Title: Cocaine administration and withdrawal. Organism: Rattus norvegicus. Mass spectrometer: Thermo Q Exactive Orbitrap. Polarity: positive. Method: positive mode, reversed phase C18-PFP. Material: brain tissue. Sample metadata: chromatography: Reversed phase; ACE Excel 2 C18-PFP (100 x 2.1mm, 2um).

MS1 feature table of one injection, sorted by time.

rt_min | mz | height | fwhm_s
3.32 | 846.6 | 2.6e4 | 3
3.32 | 214.0 | 9.8e4 | 5
3.32 | 924.6 | 9.3e4 | 3
3.32 | 838.7 | 4.5e4 | 3
3.32 | 682.4 | 4.3e4 | 2
3.32 | 846.1 | 3.2e4 | 5
3.32 | 788.4 | 3.1e4 | 3
3.33 | 350.2 | 4.5e4 | 3
3.33 | 897.5 | 3.7e4 | 3
3.33 | 902.4 | 2.9e4 | 3
3.33 | 594.3 | 2.8e4 | 3
3.33 | 265.1 | 2.6e4 | 2
3.34 | 839.1 | 9.2e4 | 3
3.34 | 702.6 | 7.5e4 | 3
3.34 | 948.4 | 6.7e4 | 3
3.34 | 645.3 | 6.3e4 | 3
3.34 | 707.4 | 5.1e4 | 3
3.34 | 896.9 | 4.8e4 | 3
3.34 | 925.9 | 4.4e4 | 3
3.34 | 175.0 | 4.3e4 | 10
3.34 | 903.0 | 3.7e4 | 4
3.34 | 719.3 | 2.7e4 | 5
3.35 | 859.9 | 4.9e4 | 3
3.35 | 804.0 | 2.9e4 | 3
3.35 | 826.0 | 2.7e4 | 8
3.35 | 837.1 | 3.5e4 | 3
3.35 | 656.1 | 3.2e4 | 2
3.36 | 895.9 | 7.0e4 | 3
3.36 | 644.8 | 3.9e4 | 3
3.37 | 313.2 | 1.0e5 | 2
3.37 | 314.0 | 4.3e4 | 2
3.37 | 613.4 | 3.5e4 | 2
3.37 | 791.0 | 3.4e4 | 5
3.37 | 756.9 | 2.6e4 | 6
3.37 | 184.1 | 1.0e5 | 2
3.37 | 95.2 | 6.5e4 | 4
3.37 | 292.2 | 3.7e4 | 2
3.37 | 971.4 | 2.6e4 | 2
3.38 | 982.9 | 4.0e4 | 2
3.38 | 846.9 | 2.9e4 | 3
3.39 | 918.4 | 6.3e4 | 4
3.39 | 244.1 | 3.0e4 | 3
3.39 | 986.2 | 2.6e4 | 4
3.39 | 355.2 | 3.2e4 | 3
3.39 | 881.7 | 3.2e4 | 4
3.39 | 941.6 | 3.1e4 | 3
3.40 | 247.2 | 7.6e4 | 3
3.40 | 221.0 | 6.5e4 | 3
3.40 | 264.0 | 6.1e4 | 3
3.40 | 220.2 | 5.8e4 | 5
3.40 | 372.3 | 5.1e4 | 3
3.40 | 975.5 | 3.2e4 | 5
3.40 | 124.2 | 2.9e4 | 19
3.40 | 698.6 | 2.8e4 | 3
3.40 | 226.2 | 2.6e4 | 5
3.41 | 725.7 | 4.7e4 | 4
3.41 | 931.5 | 3.5e4 | 4
3.41 | 938.5 | 3.0e4 | 1
3.41 | 920.7 | 2.8e4 | 4
3.42 | 469.3 | 7.4e4 | 3
3.42 | 720.1 | 3.7e4 | 3
3.42 | 638.3 | 3.6e4 | 2
3.42 | 258.1 | 3.4e4 | 4
3.42 | 889.1 | 3.1e4 | 5
3.42 | 207.4 | 2.9e4 | 3
3.42 | 928.5 | 2.6e4 | 3
3.42 | 208.1 | 6.8e4 | 2
3.42 | 131.2 | 3.6e4 | 19
3.42 | 752.4 | 3.5e4 | 3
3.42 | 729.2 | 2.8e4 | 2
3.42 | 94.3 | 2.7e4 | 18
3.43 | 732.7 | 1.1e5 | 3
3.43 | 732.0 | 9.0e4 | 2
3.43 | 919.2 | 6.8e4 | 3
3.43 | 476.5 | 4.2e4 | 3
3.43 | 829.8 | 3.9e4 | 3
3.43 | 955.7 | 2.8e4 | 9
3.44 | 166.2 | 1.1e5 | 3
3.44 | 732.3 | 8.5e4 | 4
3.44 | 882.7 | 3.1e4 | 6
3.44 | 335.2 | 8.8e4 | 2
3.44 | 446.9 | 7.9e4 | 4
3.44 | 425.2 | 5.4e4 | 3
3.44 | 689.8 | 4.4e4 | 3
3.44 | 749.1 | 4.4e4 | 4
3.44 | 299.1 | 4.2e4 | 3
3.44 | 796.1 | 4.1e4 | 2
3.44 | 580.1 | 4.1e4 | 3
3.44 | 758.7 | 4.0e4 | 3
3.44 | 773.8 | 3.9e4 | 2
3.44 | 426.2 | 3.3e4 | 3
3.44 | 242.1 | 3.2e4 | 4
3.44 | 326.6 | 3.1e4 | 2
3.44 | 896.2 | 2.8e4 | 3
3.44 | 743.7 | 2.6e4 | 4
3.44 | 741.2 | 2.6e4 | 5
3.45 | 657.5 | 8.5e4 | 2
3.45 | 179.4 | 8.5e4 | 4
3.45 | 423.2 | 7.8e4 | 3
3.45 | 298.0 | 7.6e4 | 5
3.45 | 270.1 | 7.4e4 | 3
3.45 | 312.0 | 7.0e4 | 3
3.45 | 606.9 | 7.0e4 | 3
3.45 | 726.7 | 6.7e4 | 2
3.45 | 313.0 | 6.0e4 | 3
3.45 | 599.9 | 5.0e4 | 3
3.45 | 424.2 | 4.6e4 | 4
3.45 | 316.0 | 4.6e4 | 3
3.45 | 704.5 | 4.0e4 | 2
3.45 | 271.1 | 3.9e4 | 2
3.45 | 763.7 | 3.5e4 | 4
3.45 | 436.7 | 3.4e4 | 4
3.45 | 885.3 | 3.3e4 | 2
3.45 | 985.9 | 3.2e4 | 4
3.45 | 882.0 | 3.2e4 | 4
3.45 | 417.3 | 3.2e4 | 4
3.45 | 684.2 | 3.0e4 | 4
3.45 | 616.0 | 3.0e4 | 3
3.45 | 269.3 | 2.8e4 | 3
3.46 | 136.2 | 9.0e4 | 3
3.46 | 603.8 | 8.4e4 | 3
3.46 | 602.9 | 8.1e4 | 3
3.46 | 605.8 | 7.1e4 | 3
3.46 | 382.1 | 6.1e4 | 2
3.46 | 330.9 | 5.2e4 | 3
3.46 | 774.8 | 4.8e4 | 2
3.46 | 785.5 | 4.4e4 | 3
3.46 | 331.9 | 4.2e4 | 2
3.46 | 579.1 | 4.2e4 | 3
3.46 | 825.1 | 3.9e4 | 2
3.46 | 240.1 | 3.9e4 | 4
3.46 | 609.0 | 3.8e4 | 3
3.46 | 427.2 | 3.7e4 | 3
3.46 | 297.1 | 3.7e4 | 4
3.46 | 797.0 | 3.4e4 | 3
3.46 | 241.1 | 3.4e4 | 4
3.46 | 314.0 | 3.4e4 | 5
3.46 | 764.7 | 3.4e4 | 2
3.46 | 745.0 | 3.3e4 | 6
3.46 | 761.8 | 3.3e4 | 5
3.46 | 827.8 | 3.2e4 | 3
3.46 | 839.3 | 3.0e4 | 3
3.46 | 819.7 | 2.9e4 | 2
3.46 | 611.8 | 2.8e4 | 3
3.46 | 83.0 | 2.8e4 | 4
3.47 | 314.9 | 8.2e4 | 4
3.47 | 604.8 | 7.9e4 | 3
3.47 | 767.0 | 7.8e4 | 3
3.47 | 766.2 | 6.4e4 | 5
3.47 | 134.3 | 6.1e4 | 3
3.47 | 415.2 | 4.3e4 | 3
3.47 | 311.2 | 4.0e4 | 6
3.47 | 748.3 | 3.4e4 | 5
3.47 | 916.9 | 3.3e4 | 3
3.47 | 416.3 | 2.9e4 | 4
3.47 | 760.1 | 2.7e4 | 2
3.47 | 914.7 | 2.6e4 | 3
3.47 | 592.9 | 8.9e4 | 2
3.47 | 250.1 | 8.8e4 | 2
3.47 | 238.1 | 8.5e4 | 3
3.47 | 255.2 | 7.3e4 | 2
3.47 | 447.9 | 6.8e4 | 3
3.47 | 202.1 | 6.3e4 | 8
3.47 | 690.9 | 5.5e4 | 4
3.47 | 757.0 | 4.8e4 | 2
3.47 | 215.1 | 4.1e4 | 4
3.47 | 249.4 | 3.2e4 | 3
3.47 | 602.0 | 3.2e4 | 3
3.47 | 953.4 | 2.9e4 | 4
3.47 | 669.2 | 2.7e4 | 2
3.47 | 844.1 | 2.7e4 | 3
3.47 | 725.4 | 2.6e4 | 6
3.47 | 358.6 | 2.6e4 | 3
3.48 | 445.0 | 6.6e4 | 4
3.48 | 708.5 | 6.1e4 | 4
3.48 | 289.1 | 4.3e4 | 5
3.48 | 588.6 | 4.1e4 | 2
3.48 | 820.8 | 2.7e4 | 3
3.48 | 802.7 | 2.7e4 | 2
3.49 | 920.6 | 6.0e4 | 2
3.49 | 394.2 | 3.1e4 | 3
3.49 | 213.9 | 1.0e5 | 3
3.49 | 920.9 | 5.0e4 | 4
3.49 | 850.9 | 4.9e4 | 3
3.49 | 117.3 | 4.5e4 | 5
3.49 | 140.3 | 3.8e4 | 2
3.49 | 329.3 | 3.7e4 | 3
3.50 | 859.4 | 4.4e4 | 2
3.50 | 188.1 | 3.9e4 | 65
3.50 | 686.4 | 3.4e4 | 2
3.50 | 895.7 | 3.4e4 | 4
3.51 | 218.0 | 5.8e4 | 5
3.51 | 260.2 | 4.3e4 | 4
3.51 | 685.8 | 3.9e4 | 3
3.51 | 647.1 | 2.6e4 | 5
3.51 | 390.3 | 7.7e4 | 2
3.51 | 776.5 | 3.2e4 | 4
3.51 | 687.2 | 2.7e4 | 3
3.52 | 389.3 | 1.0e5 | 2
3.52 | 696.3 | 7.6e4 | 2
